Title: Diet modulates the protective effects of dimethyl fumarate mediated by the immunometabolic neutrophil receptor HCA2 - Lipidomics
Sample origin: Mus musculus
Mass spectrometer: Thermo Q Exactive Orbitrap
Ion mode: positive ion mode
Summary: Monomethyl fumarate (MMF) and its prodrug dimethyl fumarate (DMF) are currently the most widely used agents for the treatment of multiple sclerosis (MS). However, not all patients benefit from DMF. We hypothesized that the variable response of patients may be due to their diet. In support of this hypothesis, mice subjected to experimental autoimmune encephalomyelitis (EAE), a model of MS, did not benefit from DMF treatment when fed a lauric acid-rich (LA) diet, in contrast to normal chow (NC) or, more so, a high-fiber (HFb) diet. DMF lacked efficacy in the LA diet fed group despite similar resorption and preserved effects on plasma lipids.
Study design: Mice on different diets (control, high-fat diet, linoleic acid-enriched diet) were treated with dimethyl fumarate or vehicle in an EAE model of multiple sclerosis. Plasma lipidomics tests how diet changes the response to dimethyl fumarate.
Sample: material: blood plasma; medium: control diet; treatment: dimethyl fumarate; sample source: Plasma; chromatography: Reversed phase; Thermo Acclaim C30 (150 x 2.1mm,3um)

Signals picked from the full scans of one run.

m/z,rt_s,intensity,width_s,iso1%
1570.1474,745,3.5e5,13,101
1618.2180,745,3.4e5,16,133
1927.6711,745,3.1e5,16,-
829.6783,745,2.9e5,18,-
1586.1482,745,2.3e5,17,-
1526.8674,748,2.3e6,18,96
888.6467,748,7.2e5,20,59
859.6651,748,3.8e5,18,-
932.4993,748,3.8e5,18,56
1529.8774,748,3.3e5,12,-
1209.2272,748,2.9e5,12,-
838.5476,748,2.8e5,12,-
838.5781,748,2.7e5,23,-
1660.2263,748,2.6e5,12,101
1611.8437,748,2.3e5,14,-
1488.8939,748,2.3e5,11,-
890.5861,751,2.7e6,24,53
928.6019,751,1.2e6,21,56
503.1076,751,9.4e5,11,-
886.5908,751,8.0e5,26,-
726.1644,751,5.7e5,8,-
958.5730,751,5.1e5,24,60
832.6217,751,4.9e5,17,-
727.1633,751,4.8e5,14,-
907.5749,751,2.9e5,21,54
1026.5619,751,2.7e5,25,-
1586.8339,751,2.6e5,20,-
1584.8255,751,2.2e5,18,-
954.5786,751,1.9e5,23,-
704.5581,754,2.8e5,24,-
766.6112,756,3.6e6,26,55
875.6232,756,1.1e6,14,41
943.6102,756,3.2e5,11,-
862.6313,759,9.6e6,17,53
848.6523,759,8.6e6,17,53
870.6352,759,1.8e6,17,45
1500.8518,759,1.8e6,12,93
884.6142,759,1.7e6,15,56
761.9220,759,1.1e6,15,91
934.6900,759,9.2e5,15,-
1568.8396,759,6.8e5,12,95
1490.8671,759,6.5e5,18,-
1280.8272,759,4.3e5,27,-
886.6279,762,1.6e6,15,50
1438.8766,762,8.7e5,12,79
988.5448,762,3.8e5,12,-
1253.8068,762,3.0e5,15,-
794.6026,765,9.7e6,15,45
864.6470,765,7.4e6,37,51
852.5699,765,5.2e6,18,44
575.5034,765,3.7e6,12,46
610.5406,765,3.5e6,12,47
1377.0891,765,2.8e6,12,99
804.6264,765,2.2e6,20,54
920.5560,765,8.8e5,15,35
797.5893,765,7.3e5,12,66
763.6772,765,5.4e5,15,-
1155.7269,765,4.3e5,12,-
866.5882,765,3.8e5,17,-
728.5593,769,8.0e6,15,50
1403.1054,769,5.2e6,12,105
856.6431,769,2.3e6,18,54
716.5957,769,1.6e6,18,42
1546.1750,769,1.1e6,18,73
750.5402,769,9.8e5,19,-
1524.1936,769,9.2e5,15,82
869.5614,769,8.2e5,34,64
1400.1399,769,6.7e5,12,77
337.2729,769,6.3e5,12,-
1558.2008,769,4.2e5,12,-
914.6645,769,3.6e5,12,-
636.5561,771,8.4e6,12,48
601.5185,771,7.1e6,12,44
1550.2087,771,5.1e6,16,107
1572.1908,771,4.8e6,16,90
613.5554,771,3.8e6,16,48
788.5574,771,3.0e6,22,74
1191.8940,771,1.8e6,13,73
776.5556,771,1.8e6,12,43
1516.1673,771,1.7e6,12,98
1564.1615,771,1.6e6,13,69
1582.2130,771,1.5e6,16,78
966.6964,771,1.4e6,12,70
619.5294,771,1.2e6,12,-
1585.2137,771,8.2e5,12,-
1586.1506,771,8.0e5,12,132
751.5261,771,7.9e5,22,71
1569.2352,771,7.9e5,12,82
847.6646,771,7.8e5,25,-
798.5392,771,6.8e5,22,-
1225.8934,771,6.5e5,13,-
872.5679,771,3.4e5,19,-
826.5713,774,3.9e6,22,39
1542.1818,774,2.9e6,16,98
1204.4021,774,2.8e6,16,159
1610.2312,774,2.4e6,16,118
1452.1717,774,2.3e6,13,112
811.0999,774,1.7e6,22,-
1595.2458,774,1.6e6,16,111
1602.2188,774,1.4e6,16,123
1560.2301,774,1.3e6,16,117
1588.2345,774,1.1e6,13,55
1238.3977,774,9.7e5,16,137
1202.9245,774,8.8e5,13,91
1245.9122,774,6.7e5,13,-
810.6776,774,6.7e5,16,-
1605.2545,774,6.6e5,19,-
874.6697,774,6.4e5,31,56
1637.2248,774,6.2e5,16,92
1272.8916,774,6.0e5,16,101
1640.1860,774,5.9e5,12,97
1237.4148,774,5.6e5,16,-
1627.2399,774,5.4e5,16,-
1596.7249,774,5.3e5,13,-
1193.4077,774,5.0e5,13,163
1632.7015,774,4.7e5,16,-
852.6450,774,3.2e5,31,-
1599.2880,778,6.9e6,10,139
826.6308,778,5.0e6,19,61
1215.9303,778,4.1e6,16,137
1644.3163,778,3.8e6,16,109
788.6778,778,3.4e6,16,-
1689.2454,778,2.6e6,16,102
1666.1939,778,2.3e6,16,93
1227.4556,778,2.3e6,13,149
990.7035,778,2.2e6,13,64
1621.7647,778,1.6e6,13,-
822.1237,778,1.5e6,19,73
1249.9246,778,1.4e6,16,191
1261.4517,778,1.1e6,10,155
1644.7313,778,1.1e6,13,-
812.7499,778,1.1e6,16,-
780.5904,778,1.0e6,28,-
1655.7541,778,9.1e5,13,-
1295.9445,778,9.0e5,16,-
1283.9145,778,7.4e5,16,169
1678.2180,778,6.9e5,13,-
1239.4825,778,6.6e5,13,-
1318.4130,778,6.3e5,16,-
1258.9217,778,5.5e5,16,-
1650.2273,778,5.3e5,22,-
1285.4187,778,5.0e5,13,-
1758.2424,778,5.0e5,13,-
1734.1771,778,4.2e5,13,-
1279.9023,778,2.9e5,16,-
901.6379,781,6.3e6,22,46
946.5733,781,2.2e6,28,49
849.6218,781,1.8e6,19,86
892.6032,781,1.0e6,28,89
799.6070,781,1.0e6,19,98
915.6597,781,5.8e5,19,-
960.5933,781,5.3e5,22,-
918.6246,781,4.0e5,31,48
969.6262,784,1.4e6,22,49
742.6110,784,1.4e6,25,50
895.5771,784,1.2e6,31,52
1014.5621,784,1.1e6,22,35
868.5550,784,9.8e5,28,-
1037.6123,784,8.4e5,19,58
1082.5478,784,6.1e5,25,53
891.6081,784,4.3e5,22,-
1028.5780,784,3.2e5,31,-
803.6633,787,7.8e5,18,-
1626.2287,787,2.8e5,12,-
1096.5693,787,2.8e5,24,-
1106.6033,787,2.2e5,18,-
963.5647,787,2.2e5,18,-
1482.9056,790,1.0e6,15,-
691.5291,790,7.0e5,15,54
884.5765,790,6.6e5,18,47
1504.8854,790,5.4e5,15,94
1189.7917,790,5.3e5,15,75
663.5721,790,5.2e5,18,-
880.6303,790,5.1e5,15,-
1499.9333,790,4.5e5,12,92
906.5602,790,4.4e5,12,63
1167.8114,790,3.9e5,12,71
686.5745,790,3.8e5,12,-
717.5450,790,3.0e5,12,-
863.5951,790,2.3e5,15,-
752.5580,793,1.3e6,15,45
734.6059,793,7.1e5,24,45
929.7332,793,6.6e5,12,56
1484.9167,793,4.8e5,18,72
1602.2389,793,3.0e5,9,-
860.6142,796,6.5e6,15,52
730.5756,796,5.4e6,15,44
698.2557,796,2.6e6,12,64
904.6020,796,2.5e6,20,55
1398.1487,796,2.2e6,15,84
589.5560,796,2.0e6,15,43
875.6235,796,1.8e6,17,52
1424.1634,796,1.5e6,12,80
778.5769,796,1.2e6,17,47
1395.1878,796,1.2e6,12,77
738.6246,796,1.1e6,15,57
756.6359,796,1.0e6,15,52
928.6021,796,9.8e5,20,50
991.7073,796,9.2e5,12,-
774.5405,796,7.4e5,15,40
1421.2034,796,6.7e5,12,92
943.6114,796,5.3e5,17,55
968.7116,796,4.5e5,12,72
804.5536,796,3.7e5,28,40
576.5716,796,3.6e5,12,47
973.5930,796,3.0e5,17,-
995.6600,796,3.0e5,12,-
910.5132,796,2.7e5,12,-
842.5262,796,2.7e5,12,-
1372.1344,796,2.3e5,12,-
605.5852,799,6.4e6,12,39
609.5343,799,3.9e6,14,-
778.6185,799,2.7e6,15,53
626.5142,799,2.1e6,14,37
1197.0861,799,2.0e6,12,-
569.5413,799,8.7e5,14,-
346.3331,799,8.3e5,12,-
678.5281,799,7.0e5,14,45
299.2578,799,6.8e5,12,-
844.6181,799,5.4e5,27,56
1011.5979,799,4.5e5,17,45
760.6226,799,4.0e5,25,66
1448.1665,799,3.6e5,12,94
604.5788,799,3.6e5,11,-
1079.5860,799,3.1e5,17,-
921.5949,799,3.0e5,20,50
781.5599,799,2.9e5,28,-
746.5178,799,2.2e5,11,-
996.5911,799,2.0e5,17,-
798.6381,802,2.4e6,25,47
746.5708,802,1.9e6,14,42
605.5516,802,8.5e5,14,34
768.5531,802,5.3e5,14,40
837.6811,802,4.5e5,19,-
900.6848,802,3.7e5,19,56
790.5359,802,2.6e5,13,57
890.6650,805,1.2e6,20,53
667.5283,805,1.1e6,20,52
662.5737,805,2.5e5,25,-
912.6479,805,2.0e5,18,51
942.6966,807,8.2e5,12,66
1470.9070,807,5.7e5,15,84
792.5915,807,5.6e5,15,45
641.5879,807,4.9e5,16,45
1492.8885,807,3.8e5,12,89
1337.8705,807,3.3e5,16,84
1487.9357,807,2.8e5,12,80
1458.9065,807,2.0e5,12,96
830.6492,810,6.7e6,11,55
824.6533,810,4.8e6,22,52
790.6577,810,1.4e6,11,60
808.6695,810,1.1e6,13,61
628.6041,810,8.0e5,13,49
1496.9232,810,3.8e5,13,100
1518.9045,810,3.1e5,14,73
1359.8536,810,2.9e5,13,79
1513.9510,810,2.0e5,13,83
872.6544,814,3.2e6,18,59
850.6696,814,1.6e6,26,-
894.6374,814,4.9e5,18,57
553.4604,814,4.5e5,9,35
548.5051,814,4.5e5,12,38
569.4345,814,3.0e5,9,40
852.6802,814,2.4e5,12,-
765.5620,816,6.1e5,13,-
766.5734,816,5.6e5,15,40
806.6086,818,2.3e5,16,-
990.7472,818,1.9e5,11,54
565.5678,819,2.4e6,12,37
587.5497,819,1.5e6,14,38
810.6392,819,7.7e5,22,-
886.5944,819,6.1e5,16,45
972.5912,819,5.3e5,19,-
864.6122,819,5.2e5,16,50
761.6554,819,3.9e5,20,55
908.5767,819,3.8e5,14,58
1040.5794,819,3.4e5,18,58
814.7141,819,2.8e5,16,43
1108.5672,819,2.4e5,21,64
310.3108,819,1.9e5,11,-
665.5882,821,1.3e6,16,54
881.6405,821,6.1e5,16,53
852.6446,821,3.3e5,20,38
718.5758,823,1.9e5,26,42
831.6955,825,2.2e6,16,57
882.5608,825,4.8e5,15,46
936.6080,825,3.0e5,20,55
950.5495,825,2.3e5,13,37
361.2737,825,2.0e5,15,-
868.6202,828,3.1e6,17,58
889.6399,828,1.5e6,18,46
855.6230,828,7.7e5,15,50
853.6803,828,7.4e5,16,47
860.5781,828,7.1e5,15,61
639.5719,828,5.4e5,17,48
957.6275,828,5.0e5,18,50
805.6374,828,4.4e5,15,-
1025.6156,828,3.3e5,20,62
764.6415,828,2.8e5,11,54
1093.6033,828,2.5e5,18,45
782.6551,828,1.9e5,11,-
1492.8881,831,8.7e6,14,83
1487.9336,831,7.1e6,13,81
1514.8694,831,1.7e6,14,94
768.9300,831,1.4e6,14,84
1582.8584,831,7.9e5,14,88
1515.3724,831,6.1e5,13,269
1452.8960,831,4.0e5,14,104
1503.8770,831,3.7e5,10,167
756.5914,831,3.5e5,15,49
1168.2616,831,2.9e5,13,174
730.6121,831,2.4e5,34,54
1526.3607,831,2.2e5,8,-
1517.8781,831,2.2e5,13,-
1572.8290,831,2.1e5,16,91
1599.8464,831,2.0e5,14,-
1267.8279,831,1.9e5,11,59
813.6850,834,2.4e6,20,41
835.6665,834,7.6e5,18,47
844.6880,834,6.1e5,11,54
682.6354,834,5.7e5,11,57
964.7302,834,2.5e5,10,62
1650.8471,834,2.3e5,14,83
903.6557,834,2.2e5,18,41
1718.8334,834,2.0e5,14,92
691.5304,838,5.0e5,10,48
649.5179,838,3.1e5,13,55
629.5132,838,1.9e5,10,45
776.6184,840,2.8e6,23,44
805.6801,840,9.8e5,16,53
667.5285,840,6.3e5,17,45
1010.7237,840,5.9e5,11,70
798.6004,840,4.7e5,21,49
852.5909,840,3.2e5,13,69
874.5759,840,2.3e5,14,60
756.6272,840,1.9e5,53,50
874.6696,842,2.4e6,25,57
780.5923,842,2.0e6,16,49
830.6075,842,1.4e6,14,58
829.6818,842,9.7e5,16,50
693.5445,842,9.5e5,12,43
802.5778,842,4.8e5,12,48
896.6520,842,4.5e5,22,60
824.5579,842,3.9e5,12,43
688.5890,842,2.6e5,12,57
533.4572,842,2.5e5,12,27
591.5722,842,2.2e5,13,42
825.6565,845,2.7e6,23,25
768.5920,845,6.4e5,16,50
818.6743,845,2.3e5,10,-
773.6554,847,7.2e6,21,49
795.6375,847,1.8e6,23,45
656.6203,847,4.2e5,14,37
786.6379,847,3.1e5,22,52
506.5303,850,2.6e5,11,40
864.6489,852,2.3e5,20,68
809.6786,852,2.2e5,19,58
802.6330,854,8.0e6,22,49
826.5733,854,2.4e6,14,49
848.5574,854,1.9e6,14,47
824.6158,854,1.3e6,18,43
825.6865,854,1.3e6,23,56
916.5423,854,8.1e5,14,59
984.5307,854,6.7e5,11,55
663.5717,854,6.7e5,14,49
892.6025,854,4.2e5,24,47
1052.5172,854,3.6e5,11,52
862.6307,854,3.5e5,16,-
878.6602,854,3.1e5,19,51
1120.5055,854,2.3e5,14,52
1171.7815,854,2.0e5,14,54
870.6346,856,2.6e6,13,51
888.6455,856,8.7e5,13,-
840.6107,856,8.1e5,16,49
857.6373,856,7.5e5,16,46
862.5926,856,7.2e5,13,43
884.5745,856,5.2e5,16,65
938.6214,856,4.2e5,19,55
952.5631,856,2.0e5,13,65
866.6630,859,5.6e6,19,55
831.6954,859,6.7e5,19,50
874.2646,859,3.9e5,9,88
873.2666,859,2.6e5,11,-
815.2144,859,1.9e5,11,-
900.6831,861,1.5e6,20,55
818.6435,861,1.2e6,24,56
828.6920,861,8.4e5,12,-
666.6387,861,8.2e5,12,55
803.6652,861,5.6e5,12,65
1181.8243,861,4.2e5,12,65
1203.8057,861,3.5e5,10,51
956.6331,861,3.3e5,13,-
778.6558,861,3.1e5,14,58
690.5075,861,2.4e5,91,56
712.4887,861,2.4e5,82,42
822.6354,863,8.6e6,20,52
641.5864,863,2.5e6,22,44
844.6178,863,9.0e5,18,58
648.6276,863,1.9e5,10,-
569.4320,866,9.1e6,15,39
